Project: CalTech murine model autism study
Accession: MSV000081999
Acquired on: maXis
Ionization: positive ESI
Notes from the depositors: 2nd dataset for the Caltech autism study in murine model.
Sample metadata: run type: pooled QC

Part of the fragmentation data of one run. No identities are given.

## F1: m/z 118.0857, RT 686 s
mass abundance
92.944 1297
118.085 9999

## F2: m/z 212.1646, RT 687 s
mass abundance
130.090 3191
136.068 767
146.113 429
151.063 399
153.164 705
171.108 859
177.091 798
195.132 1227
210.113 675
212.161 9999

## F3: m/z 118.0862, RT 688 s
mass abundance
76.931 610
118.086 9999

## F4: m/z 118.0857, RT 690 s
mass abundance
76.932 1069
104.935 1297
118.084 9999

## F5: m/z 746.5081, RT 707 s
mass abundance
105.072 914
164.008 1096
184.073 5947
236.166 897
305.285 1777
361.273 5781
362.271 1130
364.259 2524
385.276 2093
387.288 2491
390.275 2043
577.515 1279
601.523 1047
602.522 1345
605.495 1462
609.519 1827
703.465 1694
704.472 2142
743.538 1146
744.497 1843
744.554 1860
746.516 9999

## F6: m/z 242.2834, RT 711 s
mass abundance
97.101 1774
103.038 1008
143.119 1048
202.998 685
226.118 685
242.286 9999

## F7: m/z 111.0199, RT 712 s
mass abundance
78.998 2810
88.003 2273
90.002 909
91.003 992
97.009 9999
100.013 2190
106.006 1363
109.018 3098

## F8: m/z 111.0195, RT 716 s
mass abundance
79.001 3459
88.004 7366
89.000 4437
97.010 9999
100.011 2557
106.013 4512
108.889 827
109.015 2331
109.074 978

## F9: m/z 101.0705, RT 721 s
mass abundance
98.004 1175
101.070 9999

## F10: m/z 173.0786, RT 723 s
mass abundance
87.045 1209
99.006 1013
117.044 850
130.063 555
132.100 850
133.931 555
173.077 9999

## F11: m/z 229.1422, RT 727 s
mass abundance
118.982 586
119.974 1245
122.002 769
142.992 549
148.090 1282
163.961 1245
172.086 952
186.982 1721
189.107 476
191.152 879
210.826 842
229.139 9999

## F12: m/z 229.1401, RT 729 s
mass abundance
102.089 601
115.964 530
118.967 636
119.979 954
127.964 742
131.997 813
163.966 1060
171.074 707
175.080 707
181.975 742
200.113 1131
211.036 918
211.121 848
213.107 1025
229.141 9999

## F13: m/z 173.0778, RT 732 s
mass abundance
131.057 433
132.072 1260
133.928 472
147.098 1299
149.938 866
173.079 9999

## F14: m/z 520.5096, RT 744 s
mass abundance
97.101 303
109.099 303
123.107 260
133.086 260
149.128 242
197.078 242
252.267 1637
256.267 632
264.269 9999
265.270 1013
281.304 260
282.278 2225
283.251 260
283.283 260
354.178 242
490.513 390
502.482 346
503.498 260
517.356 329
518.364 320
518.469 268
520.515 6293

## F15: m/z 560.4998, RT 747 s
mass abundance
80.945 4692
87.041 3456
102.076 3827
140.904 2964
141.048 3579
169.081 2964
255.120 3703
278.208 2840
327.143 3703
379.734 2964
412.858 2964
420.181 4445
426.135 3088
474.573 3456
501.246 2964
513.057 2964
536.363 3579
544.355 3950
549.822 4445
557.502 9999
557.982 2840
558.505 4816

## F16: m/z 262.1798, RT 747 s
mass abundance
156.011 635
192.138 539
219.117 698
224.980 666
233.900 635
252.918 825
262.177 9999

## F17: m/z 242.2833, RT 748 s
mass abundance
82.946 596
97.095 362
125.033 447
133.976 468
161.970 532
179.979 511
184.061 511
184.088 532
185.110 511
200.093 447
225.108 511
228.893 532
230.875 660
242.281 9999

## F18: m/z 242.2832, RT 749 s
mass abundance
85.027 538
99.116 1012
121.087 918
133.980 1044
160.954 570
165.124 823
172.120 1012
179.966 823
185.073 791
197.094 1044
202.993 1044
242.286 9999

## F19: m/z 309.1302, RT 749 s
mass abundance
80.947 544
82.945 1496
86.097 816
138.054 714
140.904 612
158.015 816
167.096 952
181.084 1020
213.009 816
215.259 1088
251.057 748
267.270 510
268.301 714
270.283 680
270.845 680
279.137 612
307.149 748
309.130 9999

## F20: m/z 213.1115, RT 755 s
mass abundance
130.086 9999
131.093 533
133.080 613
149.949 693
194.951 773
213.114 4240

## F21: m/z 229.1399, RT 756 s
mass abundance
115.073 540
119.965 561
145.955 410
147.958 561
148.087 432
157.070 453
163.967 432
169.988 475
184.884 648
189.114 475
211.132 756
229.141 9999

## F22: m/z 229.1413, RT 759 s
mass abundance
82.026 666
121.978 730
145.956 571
162.106 381
163.965 952
172.082 666
184.121 635
185.069 952
186.033 635
186.979 1618
204.987 508
211.127 793
212.111 952
229.141 9999

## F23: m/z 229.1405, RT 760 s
mass abundance
119.977 1802
133.973 393
138.124 623
152.123 601
154.051 531
163.965 1385
164.969 577
185.166 993
186.978 669
211.122 1063
229.141 9999

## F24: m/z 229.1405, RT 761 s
mass abundance
107.968 1216
112.082 608
120.966 798
125.938 1027
130.085 875
145.956 1216
149.079 875
163.968 912
164.965 760
168.073 684
184.890 2206
186.982 4106
189.117 912
211.131 837
227.200 1141
229.138 9999

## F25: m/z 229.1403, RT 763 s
mass abundance
95.087 363
97.989 298
116.993 618
142.996 661
148.078 512
163.822 448
163.964 2175
169.961 554
181.976 895
186.980 938
187.981 533
189.074 256
190.047 597
190.901 1365
211.068 831
229.141 9999

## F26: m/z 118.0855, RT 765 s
mass abundance
85.259 1564
118.085 9999

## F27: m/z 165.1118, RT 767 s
mass abundance
108.078 741
118.967 513
124.088 969
137.106 655
148.087 1510
149.068 541
151.060 712
165.114 9999

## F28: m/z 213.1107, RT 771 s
mass abundance
84.082 665
87.978 419
102.063 566
125.106 788
130.085 9999
134.022 419
149.940 887
170.194 1232
172.075 517
195.129 690
213.109 4851

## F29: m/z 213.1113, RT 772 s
mass abundance
83.079 660
129.046 660
130.085 7411
147.039 712
153.125 686
170.192 1187
172.089 554
195.126 422
213.112 9999

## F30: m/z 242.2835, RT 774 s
mass abundance
80.946 630
90.977 698
107.963 450
173.086 450
179.980 338
182.194 518
183.042 698
184.209 473
184.890 1058
203.087 563
214.123 563
242.286 9999

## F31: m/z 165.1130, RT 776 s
mass abundance
80.947 861
120.079 984
124.085 5776
137.971 984
148.083 861
165.111 9999

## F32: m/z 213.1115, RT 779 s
mass abundance
112.035 1241
130.088 7070
139.117 1345
153.100 1069
170.115 1276
184.085 1069
213.113 9999

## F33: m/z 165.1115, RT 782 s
mass abundance
80.950 881
83.059 790
84.056 942
121.975 729
122.092 1185
123.092 821
124.063 608
124.088 2553
148.082 638
165.112 9999

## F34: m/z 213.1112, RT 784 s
mass abundance
88.040 1108
111.118 759
130.086 6201
131.087 791
170.188 1487
172.090 759
183.071 696
190.098 728
194.928 759
195.121 886
213.112 9999

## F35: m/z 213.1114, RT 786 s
mass abundance
77.065 1053
130.026 491
130.085 7861
131.086 737
131.924 772
145.047 1649
170.194 3298
170.964 772
172.064 666
187.098 807
200.132 772
213.111 9999

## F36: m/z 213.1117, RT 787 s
mass abundance
83.940 479
130.086 8940
131.089 651
131.929 822
132.094 753
170.194 2054
213.112 9999

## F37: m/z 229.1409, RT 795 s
mass abundance
119.974 767
149.069 876
160.082 620
162.998 1350
163.963 620
169.983 475
181.974 584
186.205 1277
188.035 1167
211.109 876
229.139 9999

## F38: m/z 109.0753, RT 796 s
mass abundance
99.945 498
109.077 9999

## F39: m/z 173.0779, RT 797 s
mass abundance
87.046 525
90.903 525
131.089 657
145.076 547
149.943 700
173.078 9999

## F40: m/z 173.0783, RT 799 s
mass abundance
90.906 945
131.928 800
156.084 582
160.957 836
173.080 9999

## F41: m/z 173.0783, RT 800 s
mass abundance
87.044 584
149.932 746
159.110 844
173.079 9999

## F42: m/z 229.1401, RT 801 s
mass abundance
90.970 639
91.979 500
107.057 639
115.961 666
130.087 861
148.087 444
188.118 639
211.125 2027
229.143 9999

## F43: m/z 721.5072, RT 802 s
mass abundance
177.092 163
315.955 150
432.984 198
439.202 300
449.321 168
495.269 273
506.963 163
525.956 256
551.330 176
577.519 1155
578.524 313
580.528 154
607.378 406
663.454 1000
664.450 352
685.435 9999
686.431 820
718.422 159
718.538 851
719.497 172
719.541 322
721.511 1371

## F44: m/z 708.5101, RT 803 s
mass abundance
184.073 9999
185.080 532
251.050 917
383.145 2192
384.151 605
439.202 3476
440.210 835
495.264 5341
496.274 1027
551.329 4677
552.336 1110
553.333 560
588.536 541
589.531 936
590.534 615
607.391 5502
608.393 2110
663.454 3789
664.459 3027
706.452 569
706.541 4274
708.507 7201

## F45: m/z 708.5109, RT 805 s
mass abundance
184.073 9999
251.045 906
327.075 2242
363.170 561
383.138 1542
384.144 1243
439.201 4326
440.207 1168
495.266 4917
496.267 2084
551.332 5380
552.335 1617
588.532 1019
589.533 1393
607.390 8241
608.397 1664
609.404 860
663.452 7553
664.458 4233
705.454 813
706.536 3017
708.512 9027

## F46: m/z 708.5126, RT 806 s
mass abundance
184.073 9999
307.114 475
363.173 459
383.137 1056
439.202 3774
440.204 1324
495.262 4570
496.263 1149
497.269 582
551.328 2756
552.335 1256
588.524 1577
589.524 850
607.393 4548
608.397 2519
663.452 5029
664.377 398
664.447 1256
664.491 911
706.462 551
706.532 2182
708.511 5327

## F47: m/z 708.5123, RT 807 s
mass abundance
184.074 9999
185.077 1219
282.135 413
327.075 950
383.136 969
439.203 1344
440.212 652
495.264 3925
496.278 1247
497.271 432
551.333 2370
552.335 1084
588.527 892
589.531 940
607.395 2678
608.395 1891
610.411 393
663.453 3264
664.456 1084
705.431 489
706.544 2868
708.512 3684

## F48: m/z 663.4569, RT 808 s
mass abundance
101.069 2157
187.047 959
226.961 959
327.082 3115
361.081 1164
383.141 4453
384.146 993
399.215 1130
439.203 4794
440.211 1061
495.273 7055
496.272 4897
551.327 6269
552.328 2123
553.335 959
555.163 993
590.481 1747
607.386 4453
608.450 1267
609.413 1438
660.580 1540
663.458 9999

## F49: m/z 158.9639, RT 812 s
mass abundance
90.977 9999
108.986 842
131.975 842

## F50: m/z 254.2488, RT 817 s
mass abundance
125.128 1070
126.123 664
138.906 775
149.093 1033
194.198 922
210.100 1107
212.240 922
213.240 664
234.036 922
237.116 1181
254.247 9999

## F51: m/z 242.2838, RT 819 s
mass abundance
158.961 535
176.037 856
196.971 561
201.113 1016
201.137 668
212.108 321
242.281 9999

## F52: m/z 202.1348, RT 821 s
mass abundance
80.947 851
115.982 723
117.846 1191
120.057 4255
135.000 809
135.989 1064
159.965 1277
161.096 596
161.972 893
195.990 851
202.134 9999

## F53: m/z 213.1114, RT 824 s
mass abundance
96.920 509
97.073 532
113.097 463
129.935 301
130.087 9999
131.082 1273
131.928 602
153.166 671
170.189 1111
172.072 695
172.960 787
173.096 1343
197.104 370
213.112 6874

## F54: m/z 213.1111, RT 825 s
mass abundance
97.102 499
129.048 554
130.086 9999
131.085 831
133.926 748
153.161 942
161.075 554
170.191 1246
195.128 609
213.115 6537

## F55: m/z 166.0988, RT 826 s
mass abundance
80.941 562
83.060 955
122.084 787
123.077 646
124.086 815
136.948 871
148.087 2135
149.080 562
149.111 843
151.071 618
166.098 9999

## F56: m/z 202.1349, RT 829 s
mass abundance
82.948 815
120.056 9999
122.054 555
128.144 963
134.023 1444
135.003 1518
142.080 815
160.087 593
163.088 778
179.983 815
202.134 6557

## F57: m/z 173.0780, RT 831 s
mass abundance
148.975 767
160.973 639
163.960 511
173.078 9999

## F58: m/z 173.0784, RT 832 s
mass abundance
149.941 738
167.949 1107
173.079 9999

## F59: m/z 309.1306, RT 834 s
mass abundance
80.948 1526
82.946 552
107.969 942
140.900 812
142.903 649
186.096 584
223.906 844
239.029 1266
252.128 584
261.104 714
264.152 909
266.231 942
275.915 682
279.149 974
291.003 942
291.153 714
307.105 454
307.151 1461
309.133 9999

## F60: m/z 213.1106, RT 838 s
mass abundance
111.121 1099
128.881 879
130.085 8935
131.085 1722
131.928 586
140.058 1099
170.185 2636
170.217 843
213.111 9999
